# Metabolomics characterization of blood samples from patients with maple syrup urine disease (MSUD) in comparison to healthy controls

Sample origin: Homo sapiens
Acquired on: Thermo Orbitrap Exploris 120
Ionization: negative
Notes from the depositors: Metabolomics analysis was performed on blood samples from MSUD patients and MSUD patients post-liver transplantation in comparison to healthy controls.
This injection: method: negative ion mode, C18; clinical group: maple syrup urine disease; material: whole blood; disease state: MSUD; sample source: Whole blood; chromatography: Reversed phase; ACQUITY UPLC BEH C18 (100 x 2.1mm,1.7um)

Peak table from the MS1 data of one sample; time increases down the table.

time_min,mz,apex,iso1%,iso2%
3.56,834.5275,2.1e5,55,-
3.56,737.5329,2.1e5,-,-
3.56,844.6062,1.4e5,59,-
3.56,707.6391,1.4e5,-,-
3.56,742.5384,7.4e4,-,-
3.56,703.5116,6.6e4,-,-
3.56,823.6162,6.3e4,-,-
3.56,401.1301,5.5e4,-,-
3.56,781.5691,4.8e4,-,-
3.56,775.5967,4.4e4,-,-
3.56,339.3268,5.3e5,25,-
3.56,808.5137,2.5e5,-,-
3.56,778.5952,1.6e5,34,-
3.56,695.4659,1.5e5,-,-
3.56,716.5246,1.3e5,-,-
3.56,653.5479,5.1e4,-,-
3.56,255.2255,4.7e4,-,-
3.57,883.5342,4.3e5,60,20
3.57,848.5425,1.3e5,-,-
3.57,763.5116,1.1e5,-,-
3.57,707.5024,4.5e4,-,-
3.57,847.6268,4.3e4,-,-
3.57,624.5576,1.2e5,-,-
3.57,829.5357,6.6e4,-,-
3.57,143.0212,5.2e4,-,-
3.58,809.5174,1.4e5,-,-
3.58,702.5076,1.1e5,-,-
3.58,797.5536,7.6e4,-,-
3.58,798.5288,4.5e4,-,-
3.58,909.5496,4.2e4,-,-
3.58,762.5090,2.2e5,-,-
3.58,114.9363,1.0e5,-,-
3.58,93.1740,6.4e4,-,-
3.58,704.6204,5.7e4,-,-
3.58,851.5173,4.4e4,-,-
3.58,610.5417,4.2e4,-,-
3.59,698.5132,3.3e5,55,-
3.59,142.0203,2.1e5,-,-
3.59,596.5262,2.0e5,45,-
3.59,582.5106,7.2e4,-,-
